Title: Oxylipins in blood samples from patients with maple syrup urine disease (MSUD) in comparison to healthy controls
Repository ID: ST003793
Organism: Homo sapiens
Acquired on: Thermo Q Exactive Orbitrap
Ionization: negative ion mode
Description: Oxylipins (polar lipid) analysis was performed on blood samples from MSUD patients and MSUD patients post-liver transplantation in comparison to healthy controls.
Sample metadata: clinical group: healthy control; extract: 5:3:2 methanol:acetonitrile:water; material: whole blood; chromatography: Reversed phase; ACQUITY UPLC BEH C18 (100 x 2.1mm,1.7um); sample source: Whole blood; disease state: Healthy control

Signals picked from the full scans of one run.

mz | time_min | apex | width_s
145.092 | 2.27 | 6.1e4 | 4
381.107 | 2.28 | 3.2e5 | 3
199.097 | 2.28 | 2.9e5 | 9
674.298 | 2.28 | 2.5e5 | 24
610.264 | 2.28 | 2.1e5 | 15
604.254 | 2.28 | 1.1e5 | 26
722.320 | 2.28 | 1.0e5 | 9
494.194 | 2.28 | 9.9e4 | 4
246.038 | 2.28 | 8.3e4 | 10
335.101 | 2.28 | 8.0e4 | 2
371.078 | 2.28 | 7.0e4 | 2
516.238 | 2.28 | 5.4e4 | 2
409.224 | 2.29 | 4.5e5 | 24
243.124 | 2.30 | 3.2e5 | 7
213.022 | 2.30 | 2.1e5 | 4
531.222 | 2.30 | 1.8e5 | 6
598.245 | 2.30 | 1.6e5 | 4
611.304 | 2.30 | 1.2e5 | 12
552.201 | 2.30 | 8.1e4 | 5
656.343 | 2.30 | 7.8e4 | 9
267.124 | 2.30 | 5.3e4 | 13
470.195 | 2.30 | 1.6e5 | 5
213.015 | 2.30 | 9.7e4 | 6
307.123 | 2.30 | 8.4e4 | 9
501.213 | 2.30 | 6.1e4 | 1
403.161 | 2.30 | 5.4e4 | 2
185.118 | 2.31 | 4.7e5 | 4
542.216 | 2.31 | 9.5e4 | 6
352.086 | 2.31 | 9.0e4 | 3
525.270 | 2.31 | 8.6e4 | 5
406.165 | 2.31 | 8.6e4 | 6
618.188 | 2.31 | 5.6e4 | 3
213.074 | 2.31 | 5.2e5 | 5
275.045 | 2.31 | 2.1e5 | 5
203.045 | 2.31 | 1.3e5 | 5
289.112 | 2.31 | 1.3e5 | 9
602.194 | 2.31 | 7.6e4 | 6
259.067 | 2.31 | 7.4e4 | 4
514.223 | 2.31 | 5.6e4 | 6
610.300 | 2.32 | 3.5e5 | 14
143.107 | 2.32 | 1.7e5 | 4
464.208 | 2.32 | 7.4e4 | 5
193.086 | 2.32 | 6.4e4 | 2
237.113 | 2.32 | 6.3e4 | 14
233.085 | 2.33 | 4.2e5 | 7
405.192 | 2.33 | 2.5e5 | 4
345.146 | 2.33 | 9.3e4 | 3
655.273 | 2.33 | 6.6e4 | 5
160.975 | 2.33 | 1.5e5 | 5
339.229 | 2.33 | 1.3e5 | 3
268.083 | 2.34 | 6.1e4 | 3
654.269 | 2.34 | 1.7e5 | 8
215.129 | 2.34 | 1.7e5 | 4
558.249 | 2.34 | 1.0e5 | 7
541.266 | 2.34 | 5.7e4 | 2
239.091 | 2.34 | 5.4e4 | 6
612.316 | 2.35 | 3.2e5 | 9
225.113 | 2.35 | 3.0e5 | 3
377.921 | 2.35 | 2.0e5 | 72
386.227 | 2.35 | 1.9e5 | 26
188.071 | 2.35 | 1.9e5 | 3
688.277 | 2.35 | 1.7e5 | 7
203.128 | 2.35 | 1.4e5 | 4
251.096 | 2.35 | 1.4e5 | 7
524.264 | 2.35 | 1.2e5 | 12
480.178 | 2.35 | 1.2e5 | 7
410.227 | 2.35 | 1.2e5 | 23
586.199 | 2.35 | 9.3e4 | 2
299.150 | 2.35 | 9.2e4 | 28
127.039 | 2.35 | 8.5e4 | 3
468.179 | 2.35 | 7.4e4 | 4
256.059 | 2.35 | 6.5e4 | 2
153.946 | 2.35 | 6.3e4 | 45
208.953 | 2.35 | 5.4e4 | 84
305.107 | 2.36 | 1.3e5 | 5
508.232 | 2.36 | 8.8e4 | 6
675.301 | 2.36 | 8.8e4 | 25
604.305 | 2.36 | 7.5e4 | 3
167.107 | 2.36 | 7.1e4 | 4
682.322 | 2.36 | 6.9e4 | 2
453.227 | 2.36 | 6.4e4 | 4
301.166 | 2.36 | 6.3e4 | 21
592.290 | 2.36 | 4.6e5 | 17
464.259 | 2.36 | 1.5e5 | 8
130.065 | 2.36 | 1.4e5 | 4
447.261 | 2.36 | 1.1e5 | 13
702.292 | 2.36 | 7.4e4 | 26
608.285 | 2.37 | 2.1e5 | 30
686.297 | 2.37 | 1.7e5 | 7
460.213 | 2.37 | 1.7e5 | 6
594.270 | 2.37 | 1.3e5 | 7
558.213 | 2.37 | 1.2e5 | 4
490.223 | 2.37 | 1.2e5 | 5
281.140 | 2.37 | 6.5e4 | 31
716.308 | 2.37 | 6.0e4 | 18
568.291 | 2.37 | 5.9e4 | 9
638.332 | 2.37 | 1.2e5 | 11
397.178 | 2.37 | 8.3e4 | 1
522.189 | 2.37 | 6.7e4 | 3
391.152 | 2.37 | 6.6e4 | 2
231.124 | 2.38 | 1.4e5 | 14
340.154 | 2.38 | 1.1e5 | 3
211.134 | 2.38 | 8.1e4 | 7
129.018 | 2.38 | 7.5e4 | 111
331.192 | 2.38 | 6.0e4 | 2
127.075 | 2.39 | 1.2e5 | 5
520.174 | 2.39 | 7.3e4 | 5
498.192 | 2.39 | 4.5e5 | 4
590.239 | 2.39 | 1.8e5 | 9
481.245 | 2.39 | 1.6e5 | 3
399.203 | 2.39 | 1.6e5 | 29
544.234 | 2.39 | 1.4e5 | 5
633.290 | 2.39 | 1.3e5 | 9
538.242 | 2.39 | 7.9e4 | 3
486.192 | 2.39 | 6.4e4 | 4
139.112 | 2.39 | 5.7e4 | 3
676.313 | 2.40 | 1.1e5 | 8
631.242 | 2.40 | 2.0e5 | 3
570.249 | 2.40 | 1.6e5 | 12
429.214 | 2.40 | 1.3e5 | 12
255.124 | 2.40 | 1.1e5 | 8
440.178 | 2.40 | 5.3e4 | 2
510.189 | 2.41 | 1.2e5 | 4
216.106 | 2.41 | 8.9e4 | 2
224.027 | 2.41 | 7.9e4 | 2
541.266 | 2.41 | 6.6e4 | 2
407.173 | 2.41 | 5.8e4 | 2
539.250 | 2.41 | 5.4e4 | 2
257.140 | 2.42 | 3.4e5 | 12
484.734 | 2.42 | 2.6e5 | 4
632.247 | 2.42 | 1.8e5 | 9
572.264 | 2.42 | 1.5e5 | 24
241.039 | 2.42 | 1.2e5 | 3
182.045 | 2.42 | 9.1e4 | 28
494.195 | 2.42 | 6.8e4 | 4
271.119 | 2.42 | 6.7e4 | 4
116.938 | 2.42 | 5.6e4 | 80
467.229 | 2.42 | 5.4e4 | 16
207.102 | 2.42 | 5.4e4 | 4
632.287 | 2.42 | 4.3e5 | 9
472.213 | 2.42 | 4.2e5 | 4
213.113 | 2.42 | 3.4e5 | 13
369.175 | 2.42 | 2.7e5 | 3
160.975 | 2.42 | 1.9e5 | 5
381.192 | 2.42 | 1.4e5 | 54
198.040 | 2.42 | 1.2e5 | 33
341.197 | 2.42 | 1.1e5 | 12
182.988 | 2.42 | 9.5e4 | 19
571.253 | 2.42 | 5.5e4 | 8
630.270 | 2.42 | 5.5e4 | 6
652.311 | 2.43 | 3.5e5 | 10
363.120 | 2.43 | 1.2e5 | 30
221.154 | 2.43 | 1.1e5 | 4
357.110 | 2.43 | 1.0e5 | 8
385.170 | 2.43 | 8.7e4 | 3
335.102 | 2.44 | 4.2e5 | 3
269.130 | 2.44 | 3.1e5 | 3
431.229 | 2.44 | 1.5e5 | 16
596.322 | 2.44 | 1.3e5 | 6
479.228 | 2.44 | 7.0e4 | 3
397.187 | 2.44 | 5.4e4 | 10
470.197 | 2.44 | 1.2e5 | 3
700.313 | 2.44 | 8.9e4 | 23
373.104 | 2.44 | 8.3e4 | 5
522.189 | 2.44 | 6.8e4 | 2
325.128 | 2.44 | 5.4e4 | 2
488.192 | 2.45 | 1.1e5 | 3
224.056 | 2.45 | 9.1e4 | 28
147.029 | 2.45 | 7.7e4 | 112
167.107 | 2.45 | 5.9e4 | 6
413.201 | 2.45 | 3.6e5 | 3
253.098 | 2.45 | 3.5e5 | 3
277.112 | 2.45 | 7.1e4 | 3
228.103 | 2.45 | 5.9e4 | 2
343.130 | 2.46 | 1.7e5 | 3
151.112 | 2.46 | 5.8e4 | 5
650.296 | 2.46 | 5.4e4 | 9
518.218 | 2.47 | 1.7e5 | 4
236.096 | 2.47 | 1.6e5 | 5
403.189 | 2.47 | 6.1e4 | 5
245.139 | 2.48 | 3.5e5 | 12
343.213 | 2.48 | 1.6e5 | 41
389.197 | 2.48 | 1.0e5 | 19
195.138 | 2.48 | 7.3e4 | 10
196.061 | 2.48 | 7.3e4 | 36
363.182 | 2.48 | 6.5e4 | 31
506.253 | 2.48 | 6.2e4 | 2
163.839 | 2.48 | 5.9e4 | 27
166.050 | 2.48 | 5.7e4 | 29
327.100 | 2.48 | 5.2e5 | 3
273.135 | 2.48 | 2.8e5 | 4
524.205 | 2.48 | 2.4e5 | 4
181.134 | 2.48 | 1.6e5 | 3
213.124 | 2.48 | 1.5e5 | 3
472.661 | 2.48 | 1.2e5 | 3
227.090 | 2.48 | 1.2e5 | 4
317.071 | 2.48 | 1.1e5 | 2
389.071 | 2.48 | 1.0e5 | 2
195.102 | 2.48 | 1.0e5 | 6
688.312 | 2.48 | 9.7e4 | 27
412.243 | 2.48 | 7.9e4 | 27
273.125 | 2.48 | 7.3e4 | 25
680.284 | 2.48 | 6.7e4 | 10
295.089 | 2.48 | 5.5e4 | 1
461.240 | 2.49 | 4.1e5 | 13
428.206 | 2.49 | 2.7e5 | 2
618.958 | 2.49 | 1.6e5 | 97
187.133 | 2.49 | 9.3e4 | 8
556.234 | 2.49 | 8.9e4 | 8
160.975 | 2.49 | 1.8e5 | 4
228.160 | 2.50 | 3.0e5 | 4
345.149 | 2.50 | 7.2e4 | 1
716.308 | 2.50 | 5.7e4 | 3
365.197 | 2.51 | 4.7e5 | 5
215.128 | 2.51 | 2.3e5 | 6
165.055 | 2.51 | 1.3e5 | 3
149.060 | 2.51 | 8.7e4 | 4
210.113 | 2.51 | 6.4e4 | 3
462.243 | 2.51 | 1.2e5 | 11
139.112 | 2.51 | 8.5e4 | 4
316.159 | 2.51 | 8.2e4 | 9
634.302 | 2.52 | 1.8e5 | 16
345.110 | 2.52 | 9.4e4 | 32
333.110 | 2.52 | 6.6e4 | 33
408.141 | 2.52 | 6.6e4 | 2
451.211 | 2.52 | 5.9e4 | 12
345.228 | 2.52 | 1.5e5 | 14
522.248 | 2.52 | 1.2e5 | 5
510.189 | 2.52 | 1.2e5 | 3
153.091 | 2.52 | 6.3e4 | 9
618.307 | 2.52 | 5.7e4 | 15
424.155 | 2.53 | 1.6e5 | 6
632.204 | 2.53 | 8.5e4 | 3
644.286 | 2.53 | 5.7e4 | 2
352.154 | 2.53 | 5.5e4 | 2
132.922 | 2.54 | 2.0e5 | 285
160.975 | 2.54 | 1.9e5 | 5
211.097 | 2.54 | 1.7e5 | 6
179.055 | 2.54 | 7.2e4 | 76
246.886 | 2.54 | 5.7e4 | 74
595.309 | 2.54 | 7.2e4 | 25
177.128 | 2.54 | 7.2e4 | 5
279.614 | 2.54 | 6.4e4 | 7
508.173 | 2.54 | 5.5e4 | 12
678.269 | 2.55 | 2.3e5 | 4
239.129 | 2.55 | 1.7e5 | 5
594.306 | 2.56 | 2.1e5 | 30
341.115 | 2.56 | 1.7e5 | 4
183.138 | 2.56 | 1.5e5 | 5
496.210 | 2.56 | 1.1e5 | 2
550.184 | 2.56 | 5.9e4 | 2
169.122 | 2.56 | 5.8e4 | 5
411.239 | 2.57 | 2.9e5 | 29
598.325 | 2.57 | 1.1e5 | 3
286.112 | 2.57 | 1.1e5 | 3
679.273 | 2.57 | 7.5e4 | 3
295.116 | 2.57 | 7.5e4 | 5
673.288 | 2.57 | 7.4e4 | 3
453.227 | 2.57 | 6.6e4 | 5
415.235 | 2.57 | 6.3e4 | 23
155.107 | 2.57 | 5.6e4 | 14
158.089 | 2.57 | 5.4e4 | 5
165.128 | 2.57 | 1.6e5 | 5
165.055 | 2.58 | 1.4e5 | 3
616.253 | 2.58 | 1.1e5 | 18
251.177 | 2.58 | 8.1e4 | 2
311.187 | 2.58 | 7.9e4 | 5
469.162 | 2.58 | 6.7e4 | 1
287.150 | 2.58 | 5.7e4 | 8
184.889 | 2.58 | 5.3e4 | 23
125.096 | 2.59 | 7.8e4 | 11
393.229 | 2.59 | 4.8e5 | 15
680.285 | 2.59 | 1.7e5 | 5
416.187 | 2.59 | 1.6e5 | 4
397.072 | 2.59 | 1.0e5 | 2
193.035 | 2.59 | 9.8e4 | 118
510.284 | 2.59 | 9.1e4 | 4
403.089 | 2.59 | 9.0e4 | 3
455.229 | 2.59 | 8.0e4 | 22
593.258 | 2.59 | 7.1e4 | 14
618.269 | 2.59 | 6.2e4 | 19
327.136 | 2.60 | 2.1e5 | 3
239.090 | 2.60 | 1.6e5 | 4
389.136 | 2.60 | 1.1e5 | 3
301.061 | 2.60 | 5.6e4 | 2
343.140 | 2.60 | 5.5e4 | 4
149.047 | 2.60 | 1.1e5 | 2
221.118 | 2.61 | 8.9e4 | 4
127.112 | 2.61 | 8.4e4 | 8
173.117 | 2.62 | 2.3e5 | 4
309.102 | 2.62 | 1.5e5 | 4
271.155 | 2.62 | 1.0e5 | 10
209.118 | 2.62 | 9.9e4 | 15
235.101 | 2.62 | 1.9e5 | 4
315.099 | 2.62 | 1.3e5 | 32
425.906 | 2.62 | 9.5e4 | 90
203.004 | 2.62 | 6.5e4 | 102
510.189 | 2.62 | 5.5e4 | 5
498.191 | 2.62 | 5.4e4 | 6
492.178 | 2.63 | 4.8e5 | 3
160.975 | 2.63 | 1.7e5 | 6
514.160 | 2.63 | 5.5e4 | 1
546.248 | 2.63 | 3.0e5 | 8
597.236 | 2.63 | 1.7e5 | 3
459.224 | 2.63 | 9.8e4 | 16
329.161 | 2.63 | 7.4e4 | 29
558.249 | 2.63 | 5.8e4 | 11
245.034 | 2.64 | 1.3e5 | 4
229.057 | 2.65 | 5.7e4 | 2
277.112 | 2.65 | 5.7e4 | 7
276.049 | 2.65 | 3.3e5 | 4
241.144 | 2.65 | 1.7e5 | 9
455.136 | 2.65 | 1.1e5 | 2
338.020 | 2.65 | 8.4e4 | 4
183.063 | 2.65 | 6.8e4 | 2
469.226 | 2.65 | 5.5e4 | 1
193.090 | 2.65 | 5.4e4 | 2
283.155 | 2.66 | 3.5e5 | 7
266.021 | 2.66 | 6.8e4 | 4
448.157 | 2.66 | 6.1e4 | 4
165.836 | 2.66 | 5.7e4 | 24
246.905 | 2.66 | 3.2e5 | 4
244.908 | 2.66 | 3.1e5 | 5
460.213 | 2.66 | 2.0e5 | 5
435.146 | 2.66 | 1.3e5 | 2
484.211 | 2.66 | 1.1e5 | 4
248.900 | 2.66 | 1.0e5 | 85
214.048 | 2.66 | 6.6e4 | 147
200.129 | 2.66 | 6.5e4 | 4
614.236 | 2.66 | 6.2e4 | 8
283.117 | 2.66 | 6.0e4 | 3
479.970 | 2.66 | 5.5e4 | 82
329.115 | 2.67 | 3.9e5 | 12
550.280 | 2.67 | 2.9e5 | 11
488.207 | 2.67 | 7.9e4 | 5
113.988 | 2.67 | 6.3e4 | 83
170.832 | 2.67 | 6.3e4 | 32
662.148 | 2.67 | 5.5e4 | 10
153.127 | 2.67 | 5.4e4 | 3
522.189 | 2.67 | 3.9e5 | 4
336.105 | 2.67 | 1.3e5 | 4
397.072 | 2.67 | 1.0e5 | 4
297.147 | 2.67 | 8.4e4 | 2
267.160 | 2.67 | 6.4e4 | 5
590.177 | 2.67 | 5.6e4 | 2
220.941 | 2.68 | 6.9e4 | 4
197.118 | 2.69 | 4.6e5 | 4
415.198 | 2.69 | 2.3e5 | 3
176.959 | 2.69 | 7.3e4 | 101
371.190 | 2.69 | 5.7e4 | 2
381.095 | 2.69 | 5.6e4 | 4
211.134 | 2.70 | 1.7e5 | 4
636.316 | 2.70 | 1.5e5 | 14
384.211 | 2.70 | 1.3e5 | 29
269.130 | 2.70 | 1.3e5 | 3
403.089 | 2.70 | 1.1e5 | 4
323.187 | 2.70 | 1.1e5 | 6
371.078 | 2.70 | 7.6e4 | 2
253.098 | 2.70 | 7.4e4 | 14
330.138 | 2.70 | 7.3e4 | 3
284.159 | 2.70 | 6.8e4 | 7
181.086 | 2.70 | 6.7e4 | 8
602.275 | 2.70 | 6.1e4 | 2
381.107 | 2.70 | 5.7e4 | 3
127.039 | 2.70 | 7.6e4 | 82
132.029 | 2.70 | 5.3e4 | 68
333.207 | 2.71 | 2.5e5 | 3
160.975 | 2.71 | 2.0e5 | 4
660.318 | 2.71 | 1.2e5 | 3
314.143 | 2.71 | 8.7e4 | 3
287.952 | 2.71 | 7.3e4 | 76
222.878 | 2.71 | 6.4e4 | 80
130.982 | 2.72 | 2.7e5 | 168
203.128 | 2.72 | 2.3e5 | 4
532.234 | 2.72 | 2.3e5 | 3
102.955 | 2.72 | 1.5e5 | 170
414.222 | 2.72 | 1.1e5 | 8
401.201 | 2.72 | 1.1e5 | 6
252.073 | 2.72 | 1.1e5 | 3
427.216 | 2.72 | 1.1e5 | 3
496.211 | 2.72 | 8.8e4 | 5
375.120 | 2.72 | 8.0e4 | 5
311.187 | 2.72 | 7.5e4 | 12
403.189 | 2.72 | 7.4e4 | 13
223.134 | 2.72 | 7.2e4 | 7
682.301 | 2.72 | 6.8e4 | 7
187.888 | 2.72 | 6.2e4 | 81
195.102 | 2.72 | 6.1e4 | 8
327.135 | 2.72 | 1.7e5 | 3
347.187 | 2.72 | 6.8e4 | 27
472.662 | 2.73 | 5.8e4 | 4
273.135 | 2.73 | 4.8e5 | 3
221.118 | 2.73 | 8.4e4 | 3
263.106 | 2.73 | 6.1e4 | 2
413.218 | 2.74 | 4.5e5 | 8
228.132 | 2.74 | 7.1e4 | 14
247.101 | 2.75 | 1.1e5 | 5
169.122 | 2.75 | 8.6e4 | 6
568.233 | 2.75 | 6.1e4 | 3
192.066 | 2.76 | 3.9e5 | 3
